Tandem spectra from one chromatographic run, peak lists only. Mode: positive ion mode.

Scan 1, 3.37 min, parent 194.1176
strong (>30%): 194.1197
medium (5-30%): 99.0817 120.0503 121.0786 131.9107 135.0416 137.1011 145.0510 149.1351 172.9795 177.0513 177.1290 184.0630 187.2289

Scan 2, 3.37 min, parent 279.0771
strong (>30%): 205.0744 233.0729 261.0669 279.0800
medium (5-30%): 94.0683 139.0832 197.0315 205.0127 206.0790 207.0602 223.0916 242.1011 265.0181 277.1818

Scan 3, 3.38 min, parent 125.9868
strong (>30%): 84.9610
medium (5-30%): 83.9397 99.0852 103.0452 108.0546
weak (<5%): 85.9410 107.0587

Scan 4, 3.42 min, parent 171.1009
strong (>30%): 171.0999
medium (5-30%): 86.0586 88.9522 93.0771 95.0496 95.1077 104.0111 109.0627 112.0793 112.9831 117.9923 128.9507 138.0710 151.0550

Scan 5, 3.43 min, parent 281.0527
strong (>30%): 205.0190 225.0436 248.9904 265.0189 267.0020 279.1582 281.0522
medium (5-30%): 191.0000 192.9784 193.0563 207.0349 227.0224 264.1183 279.1273

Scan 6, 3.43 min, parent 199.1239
strong (>30%): 199.1250
medium (5-30%): 81.0324 84.9590 91.0547 117.0560 118.0674 123.0816 128.0475 163.1531 168.0486 169.0537 185.1308 196.0161 197.0278

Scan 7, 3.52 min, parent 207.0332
strong (>30%): 191.0022 207.0334
medium (5-30%): 118.9987 133.0144 162.9713 164.9853 178.9648 189.0232 192.0025 196.9768
weak (<5%): 151.0235 176.9852 180.9807 192.9993

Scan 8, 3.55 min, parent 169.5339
strong (>30%): 158.0264 167.0309
medium (5-30%): 75.0275 81.0695 83.0877 109.0651 129.9818 132.9608 140.0171 141.0954 149.0197 150.0204 167.0081 168.0291

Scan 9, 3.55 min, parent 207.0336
strong (>30%): 191.0015 207.0338
medium (5-30%): 118.9961 133.0150 151.0240 160.9552 164.9878 180.9834 189.0231 192.0031 192.9986
weak (<5%): 162.9705 178.9661 196.9832

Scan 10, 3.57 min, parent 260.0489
strong (>30%): 75.0273 113.0616 130.9832 148.9932 167.0334 186.0293 191.0018 196.0349 207.0356 209.0115 223.0642 224.0697 225.0496 260.0466

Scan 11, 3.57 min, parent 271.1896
strong (>30%): 167.0722 271.1889
medium (5-30%): 141.0541 176.0503 178.0791 179.0589 183.0751 195.0559 195.0936 197.0757 223.0833 227.1133 235.1709 243.1192

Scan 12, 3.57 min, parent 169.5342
strong (>30%): 158.0256 167.0325
medium (5-30%): 83.0849 109.0636 123.0770 140.0160 149.0191 151.0364 155.0379 159.0245 160.0874
weak (<5%): 75.0264 98.1029 99.0443

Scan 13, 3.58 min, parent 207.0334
strong (>30%): 191.0028 207.0336
medium (5-30%): 164.9846 178.9624 192.0069 193.0029
weak (<5%): 118.9997 133.0159 151.0241 188.9915 189.0292 190.0240 197.9793 198.9750

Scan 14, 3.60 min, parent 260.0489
strong (>30%): 113.0619 186.0327 195.0352 207.0320 209.0105 223.0650 224.0661 225.0466 260.0482
medium (5-30%): 148.9971 167.0331 226.0439 227.0392 247.0840

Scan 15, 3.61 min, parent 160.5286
strong (>30%): 75.0269 158.0253
medium (5-30%): 110.9757 113.0602 114.9522 116.9520 132.9623 132.9908 133.0126 140.0143 145.0766 146.9983 149.0210 158.0724

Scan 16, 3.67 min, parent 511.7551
strong (>30%): 107.0843 500.2451 500.7488
medium (5-30%): 137.0598 161.1418 213.1311 219.0188 242.9574 261.0283 279.0314 481.0905 491.2397 501.2493 502.7442

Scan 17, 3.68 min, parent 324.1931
strong (>30%): 165.1025 297.0305 315.0433 324.1916
medium (5-30%): 84.9581 120.0787 137.0724 152.0392 163.0519 193.0948 276.1369 278.1862 279.0242 317.0394

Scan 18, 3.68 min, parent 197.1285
strong (>30%): 197.1311
medium (5-30%): 98.0616 99.0801 109.1030 124.1113 126.0528 128.0047 136.1030 138.0823 150.0784 150.1324 169.1411 170.1409 180.1089

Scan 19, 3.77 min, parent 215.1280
strong (>30%): 105.0552 131.9305
medium (5-30%): 75.0257 82.0635 123.0792 135.0335 141.0760 141.9722 149.9404 153.0905 154.0939 165.0123 178.1671 189.0945

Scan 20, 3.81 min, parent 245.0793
strong (>30%): 245.0802
medium (5-30%): 84.0820 120.0807 121.1049 123.0811 130.0719 141.0901 159.1191 203.1116 205.1306 217.0784 219.0863 220.0991 226.0179

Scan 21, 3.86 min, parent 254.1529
strong (>30%): 254.1540
medium (5-30%): 111.0816 123.0819 124.0498 125.0236 125.0903 143.0864 165.9868 173.0916 192.0787 193.9500 195.1023 197.1837 237.1235

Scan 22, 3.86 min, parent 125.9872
strong (>30%): 84.9602
medium (5-30%): 79.0553 99.9516 116.0319 125.9850

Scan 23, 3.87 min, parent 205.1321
strong (>30%): 191.0047 205.1299
medium (5-30%): 109.0607 118.0661 121.9966 132.0270 140.0399 157.0141 163.9439 169.0874 174.0532 188.0818 189.0198 189.0991

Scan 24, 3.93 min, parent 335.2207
strong (>30%): 335.2191
medium (5-30%): 97.0630 141.0560 170.0890 193.0849 199.0383 275.1266 277.1463 279.1553 288.1019 291.0117 313.6744 333.2027 333.2868

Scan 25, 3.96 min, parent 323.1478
strong (>30%): 323.1486
medium (5-30%): 80.9495 113.0628 117.0746 131.0573 143.0022 170.0628 195.1010 201.0230 225.0708 251.1264 265.8480 281.0149 299.0109

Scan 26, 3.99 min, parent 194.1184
strong (>30%): 194.1203
medium (5-30%): 91.0578 97.0646 98.9751 123.0812 146.0618 147.0817 149.1324 150.9378 152.0419 163.0913 175.0829 182.0868 191.0136

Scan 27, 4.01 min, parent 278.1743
strong (>30%): 278.1784
medium (5-30%): 77.0368 80.9474 112.9905 123.0398 129.1067 156.0779 166.0485 167.0557 183.0403 225.0100 235.0845 237.1195 250.1064

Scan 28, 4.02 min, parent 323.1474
strong (>30%): 323.1472
medium (5-30%): 113.0826 115.0754 120.9958 158.9823 171.0349 179.0067 191.1045 207.0206 209.0810 253.0260 253.0723 265.1472 266.1475

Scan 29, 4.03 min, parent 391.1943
strong (>30%): 391.1961
medium (5-30%): 359.1702 360.1754 374.1918
weak (<5%): 147.0818 155.0180 195.0856 207.0320 211.0792 318.1293 335.1366 361.1689 375.1916 389.2184

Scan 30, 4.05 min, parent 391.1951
strong (>30%): 391.1944
medium (5-30%): 211.0790 335.1299 359.1679 374.1913
weak (<5%): 179.0527 181.0661 223.0667 225.0462 303.1136 318.1226 360.1747 375.1946 389.2260

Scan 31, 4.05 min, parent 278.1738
strong (>30%): 278.1732
medium (5-30%): 97.9895 110.9748 135.1168 159.0952 215.0904 246.1411 251.1327
weak (<5%): 95.0848 97.0649 160.0419 166.0569 170.9917 221.1568

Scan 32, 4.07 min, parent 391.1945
strong (>30%): 223.0650 389.2210 391.1938
medium (5-30%): 123.0432 139.0074 199.1505 205.1965 207.0347 211.0761 225.0497 232.9997 251.0147 359.1756 374.1884

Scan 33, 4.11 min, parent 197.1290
strong (>30%): 197.1308
medium (5-30%): 81.0694 99.0446 100.0776 107.0890 116.9853 119.0878 134.9575 149.0280 151.0529 154.0723 156.9776 172.9994 185.0657

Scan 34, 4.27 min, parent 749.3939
strong (>30%): 375.2000
medium (5-30%): 179.0532 209.0845 211.0843 271.1161 343.1731 358.1968 376.2030
weak (<5%): 127.0721 180.0608 263.0313 286.1466 344.1783 438.7001

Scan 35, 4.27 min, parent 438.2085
strong (>30%): 397.1795
medium (5-30%): 113.0634 398.1828 415.1875
weak (<5%): 123.0415 145.0460 152.0562 155.0754 181.2321 225.0604 293.1395 294.8050 397.3141 399.1749

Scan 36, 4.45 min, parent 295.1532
strong (>30%): 248.9917 265.0210 267.0051 281.0559 283.0312 295.1537
medium (5-30%): 136.0105 143.0913 175.0966 190.9998 225.0480 226.0482 260.0876 282.0491

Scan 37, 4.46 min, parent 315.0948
strong (>30%): 191.0018 207.0329 223.0649 225.0439
medium (5-30%): 192.0027 208.0340 209.0126 224.0656 226.0460 227.0280 265.0218 267.0011 281.0525 299.0638

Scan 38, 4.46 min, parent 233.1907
strong (>30%): 233.1924
medium (5-30%): 86.0952 98.0622 113.0638 145.1118 151.0485 162.1060 171.1354 172.0532 189.0711 197.0086 203.1437 214.0975 219.0764

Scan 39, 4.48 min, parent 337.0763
strong (>30%): 337.0762
medium (5-30%): 186.0291 207.0305 223.0637 225.0440 281.0535 299.0628
weak (<5%): 188.9708 191.0015 195.0356 248.9884 265.0227 283.0355 297.0834

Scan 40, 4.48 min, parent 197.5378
strong (>30%): 186.0297 195.0357
medium (5-30%): 75.0266 114.9535 130.9837 132.9630 133.0141 149.0492 151.0250 177.0261 187.0285 188.9729 191.0030 196.0302

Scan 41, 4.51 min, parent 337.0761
strong (>30%): 337.0764
medium (5-30%): 187.0315 207.0346 281.0534 299.0627 300.0646
weak (<5%): 186.0310 195.0364 196.0329 223.0667 225.0434 225.0608 226.0449 265.0216

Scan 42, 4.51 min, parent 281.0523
strong (>30%): 248.9898 265.0214 267.0007 281.0528
medium (5-30%): 179.0016 191.0005 205.0186 207.0343 209.0127 225.0454 249.9890 266.0219 268.0045 268.9963

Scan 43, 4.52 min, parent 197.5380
strong (>30%): 186.0302 187.0273 195.0348
medium (5-30%): 75.0267 114.9527 130.9840 132.9634 133.0149 149.0450 151.0266 169.0345 177.0253 188.9734 196.0328

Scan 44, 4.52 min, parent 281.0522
strong (>30%): 191.0039 207.0378 209.0137 248.9915 265.0208 267.0003 281.0513
medium (5-30%): 91.0566 192.9812 203.0001 205.0168 225.0427 266.0278 268.0003

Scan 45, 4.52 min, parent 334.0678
strong (>30%): 207.0338 223.0649 225.0440
medium (5-30%): 114.9541 186.0296 188.9734 191.0013 195.0373 209.0274 224.0665 226.0475 281.0533 283.0309 299.0648

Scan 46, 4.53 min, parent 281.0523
strong (>30%): 248.9878 265.0212 267.0039 281.0530
medium (5-30%): 191.0113 202.9978 207.0278 209.0084 226.0469 227.0236 249.9866 250.9843 266.0175 268.0048

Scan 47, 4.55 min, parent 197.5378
strong (>30%): 186.0293 195.0332
medium (5-30%): 75.0277 114.9546 115.0800 132.9610 169.1355 177.0285 178.0257 186.1730 187.0320 188.9705
weak (<5%): 91.0596 188.0213

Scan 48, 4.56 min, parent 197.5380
strong (>30%): 186.0301 195.0354
medium (5-30%): 133.9701 165.0686 177.0237 186.1532 187.0295 196.0349
weak (<5%): 75.0244 98.0607 109.1033 130.9848 175.0230 190.9995

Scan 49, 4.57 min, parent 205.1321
strong (>30%): 162.9374 191.0029 205.1292
medium (5-30%): 113.9687 125.9847 146.0643 164.9846 169.0901 172.9398 178.9683 180.9856 192.0096 196.9789 199.1436

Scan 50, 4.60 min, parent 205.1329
strong (>30%): 188.0704 191.0031 194.0160 205.1335
medium (5-30%): 75.0240 127.0106 133.0117 144.0655 149.1132 158.9705 167.0111 184.1165 186.0306 193.0111

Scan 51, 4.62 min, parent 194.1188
strong (>30%): 194.1224
medium (5-30%): 108.9109 123.0619 135.0424 135.1245 138.0589 152.0598 154.1060 154.9685 159.0826 165.1076 173.0753 176.1023 184.0647

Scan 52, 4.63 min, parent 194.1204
strong (>30%): 135.0486 194.1183
medium (5-30%): 130.9658 135.9675 137.0959 150.1199 151.1192 152.9446 153.0363 165.0079 173.0652 176.0045 177.9980 191.1056

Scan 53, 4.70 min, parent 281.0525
strong (>30%): 85.0277 126.1040 133.0659 149.0227 158.9396 179.0050 190.9983 199.0499 248.9939 254.0583 265.0193 267.0003 279.1497 281.0526

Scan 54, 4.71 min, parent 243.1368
strong (>30%): 243.1369
medium (5-30%): 97.9931 98.0616 119.0818 120.0796 125.0364 147.0721 154.0285 156.1431 165.1047 179.1441 198.0907 205.1323 216.9578

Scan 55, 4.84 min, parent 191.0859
strong (>30%): 191.0855
medium (5-30%): 85.0475 89.0453 93.0733 115.0575 117.0756 121.9653 133.0147 136.0548 150.9454 165.0638 167.0464 167.0839 177.0415

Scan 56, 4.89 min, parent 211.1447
strong (>30%): 211.1467
medium (5-30%): 86.0946 138.1267 139.1298 143.9996 183.1585
weak (<5%): 109.1109 127.0072 149.0142 149.0693 171.0374 191.1203 198.0439 198.1158

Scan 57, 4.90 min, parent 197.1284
strong (>30%): 195.0357 197.1283
medium (5-30%): 75.0264 97.9934 115.9572 125.9848 131.9543 133.1034 139.0706 147.0573 148.1407 161.1037 184.0976 187.0240

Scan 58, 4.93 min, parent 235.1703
strong (>30%): 235.1719
medium (5-30%): 99.9785 123.1152 134.0562 145.0207 160.0810 162.1271 164.0529 179.1095 180.1199 192.9533 201.9280
weak (<5%): 115.0401 125.0205

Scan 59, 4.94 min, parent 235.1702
strong (>30%): 235.1677
medium (5-30%): 84.9593 129.1275 130.1020 142.0111 150.9750 169.0518 172.9437 179.0704 179.1098 180.1110 204.9970 214.0688 219.1393

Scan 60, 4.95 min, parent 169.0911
strong (>30%): 79.0551 83.0816 84.9620 95.0835 97.9893 111.0490 115.0569 121.0124 123.0817 130.9752 139.0099 151.0645 153.0209 158.0262

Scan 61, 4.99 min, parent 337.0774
strong (>30%): 337.0802
medium (5-30%): 109.1022 111.0424 147.0339 153.0915 206.0959 207.0267 209.0115 220.9551 251.1538 259.0725 335.1505 335.1872 335.2213

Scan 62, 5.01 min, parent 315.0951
strong (>30%): 191.0015 207.0327 223.0656 225.0453
medium (5-30%): 192.9973 208.0341 209.0151 209.0271 224.0665 226.0439 227.0252 281.0547 283.0296 299.0623

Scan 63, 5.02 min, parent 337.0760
strong (>30%): 337.0749
medium (5-30%): 122.0337 149.0713 177.0245 178.0798 191.0661 193.1389 223.2042 249.1491 253.0544 276.1989 295.0919 335.1443 335.2271

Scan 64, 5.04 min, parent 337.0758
strong (>30%): 337.0762
medium (5-30%): 136.0506 143.0517 150.9748 237.1148 251.0971 257.0676 286.9774 304.1632 317.1907 322.1009 331.1225 335.1494 335.1888

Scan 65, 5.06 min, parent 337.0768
strong (>30%): 337.0769
medium (5-30%): 83.0491 99.0804 137.0596 175.0197 181.0875 186.0340 192.9879 208.0378 209.0907 231.1090 254.9398 260.1257 335.1818

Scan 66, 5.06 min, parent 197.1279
strong (>30%): 186.0289 195.0381 197.1287
medium (5-30%): 75.0270 84.0808 124.1143 139.0744 152.0294 154.0692 156.0635 169.1361 175.0306 181.0992 186.9318

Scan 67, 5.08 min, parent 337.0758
strong (>30%): 337.0773
medium (5-30%): 137.0968 150.0662 164.0591 169.0470 196.0817 207.1007 209.0751 219.0793 273.2190 296.1523 335.1528 335.1815 335.2206

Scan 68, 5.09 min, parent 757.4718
strong (>30%): 757.4716
weak (<5%): 137.0950 157.0570 163.0763 199.0949 244.9465 248.9328 255.0430 289.0282 379.1805 395.1376 443.1927 459.0631 512.3229

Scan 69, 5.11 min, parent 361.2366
strong (>30%): 361.2360
medium (5-30%): 167.0413 171.0919 181.0849 211.1505 359.1751 359.2268
weak (<5%): 110.0705 124.9890 169.0921 171.0340 182.0839 215.1442 267.1259

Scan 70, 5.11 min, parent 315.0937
strong (>30%): 191.0024 207.0328 223.0661 225.0435
medium (5-30%): 208.0369 209.0152 224.0636 226.0413 227.0390 267.0023 281.0508 299.0637 300.0649 301.0591

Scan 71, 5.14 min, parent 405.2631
strong (>30%): 405.2656
medium (5-30%): 86.0690 86.0986 97.0647 121.0994 123.1169 139.0636 183.0610 186.0188 271.1097 275.1828 340.8100 345.1360 403.2292

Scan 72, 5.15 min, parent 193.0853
strong (>30%): 84.9612 96.0591 123.0929 127.9947 135.0443 148.0604 149.1111 150.0891 151.1210 154.8160 156.0648 160.0007 190.0889 193.0881

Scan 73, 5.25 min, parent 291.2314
strong (>30%): 291.2289
medium (5-30%): 84.0821 85.0641 112.9903 123.0473 166.9924 187.0852 193.0849 197.0987 198.9670 199.0336 229.0826 231.0633 289.2273

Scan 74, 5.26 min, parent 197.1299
strong (>30%): 197.1288
medium (5-30%): 105.0696 110.0766 115.9600 120.9937 132.9619 153.0669 153.1005 156.9712 161.1036 178.0878 179.1460 181.1108 186.0291

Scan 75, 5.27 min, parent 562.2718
strong (>30%): 283.2644
medium (5-30%): 284.2671 482.3140 483.3165 562.2785
weak (<5%): 101.0617 123.0413 324.0468

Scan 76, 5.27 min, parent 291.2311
strong (>30%): 291.2309
medium (5-30%): 79.0548 80.9470 111.9128 128.0648 133.0337 133.0992 137.0752 162.0759 177.0945 201.0662 220.0276 233.1140 236.0867

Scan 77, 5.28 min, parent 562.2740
strong (>30%): 283.2648 482.3185
medium (5-30%): 95.0845 283.1146 284.2684 324.0496 451.5061 483.3156 559.1290 562.2731
weak (<5%): 197.0800 222.1059 267.1270 268.1598

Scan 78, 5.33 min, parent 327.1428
strong (>30%): 113.0623 120.0803 121.0159 123.0477 123.0809 138.0676 141.0884 141.1304 185.1026 197.0782 209.0986 267.1174 310.1319 325.1633

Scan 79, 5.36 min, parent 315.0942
strong (>30%): 191.0016 207.0320 223.0652 225.0435 226.0434
medium (5-30%): 95.0489 123.0811 194.0031 209.0194 210.0154 248.9877 281.0537 299.0644 300.0644

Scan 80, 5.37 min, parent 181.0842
strong (>30%): 181.0850
medium (5-30%): 75.0251 97.9948 117.9498 118.9444 122.9527 123.0403 123.0835 148.0548 153.1429 158.0274 159.0511 165.0262 178.1236

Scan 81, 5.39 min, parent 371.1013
strong (>30%): 267.0002 285.0113 355.0729 356.0708 357.0651
medium (5-30%): 91.0580 250.9710 265.0213 268.0022 268.9799 269.9738 281.0529 287.0145 299.0631

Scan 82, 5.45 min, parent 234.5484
strong (>30%): 223.0415 224.0383
medium (5-30%): 76.0298 133.0135 139.0088 149.0417 169.9454 172.9434 172.9857 206.9819 215.0334 216.0253 225.0354 232.0488

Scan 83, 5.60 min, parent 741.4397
strong (>30%): 741.4404
medium (5-30%): 139.0059 737.4824 737.5262 739.4943
weak (<5%): 123.0813 125.0194 139.0714 164.0804 227.0947 289.0992 385.2077 463.2073 739.3740

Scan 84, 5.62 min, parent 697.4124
strong (>30%): 697.4100
medium (5-30%): 157.0201 173.0146 271.1578 694.4722 695.3112
weak (<5%): 97.0612 143.0689 272.1241 297.1004 491.2011 535.3065 651.3613 693.4601

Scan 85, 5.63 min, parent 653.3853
strong (>30%): 653.3874
medium (5-30%): 650.4560
weak (<5%): 139.0107 197.0778 211.0079 214.1277 227.1273 295.1483 315.1541 339.0902 403.1862 613.1127 649.4465 650.9178

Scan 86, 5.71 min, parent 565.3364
strong (>30%): 565.3325
medium (5-30%): 97.1071 111.0816 113.0600 139.0059 139.0581 197.0465 219.1848 232.0811 321.1365 348.8955 351.2588 391.2075 421.2084

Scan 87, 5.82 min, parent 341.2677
strong (>30%): 341.2669
medium (5-30%): 119.0889 137.0624 149.1003
weak (<5%): 81.0696 123.0436 130.0478 138.0638 193.1237 201.0254 209.1208 239.0902 246.1672 250.9949

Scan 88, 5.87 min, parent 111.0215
strong (>30%): 87.0053 88.0048 96.0101 97.0100
medium (5-30%): 78.0006 78.9988 82.9987 89.0023 97.0278 98.0070 99.0136 99.9488 100.0142 101.0097

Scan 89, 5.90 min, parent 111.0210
strong (>30%): 78.9991 87.0023 88.0061 96.0093 97.0098 99.0122
medium (5-30%): 77.0149 78.0004 84.9953 99.0006 100.0165 100.9480 106.0179 109.0201

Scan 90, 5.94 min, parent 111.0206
strong (>30%): 78.9991 87.0047 88.0040 97.0108
medium (5-30%): 77.9997 82.9948 83.9973 89.0053 91.0106 96.0102 97.9987 99.0150

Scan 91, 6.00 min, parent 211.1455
strong (>30%): 211.1464
medium (5-30%): 83.0116 86.0954 93.0722 98.0610 115.0580 127.0853 130.9383 138.1271 140.0232 149.0143 151.0853 153.0610 180.8994

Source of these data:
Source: Eggerthella lenta
Acquired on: maXis
Preparation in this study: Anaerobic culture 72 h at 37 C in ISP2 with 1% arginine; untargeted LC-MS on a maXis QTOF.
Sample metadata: strain: AB12n2; medium: ISP2 with 1% arginine; time: 72 h; setting: anaerobic, 37 C; method: maXis
Title: UCSF E lenta cultures of 30 isolates
Tags: culture
MassIVE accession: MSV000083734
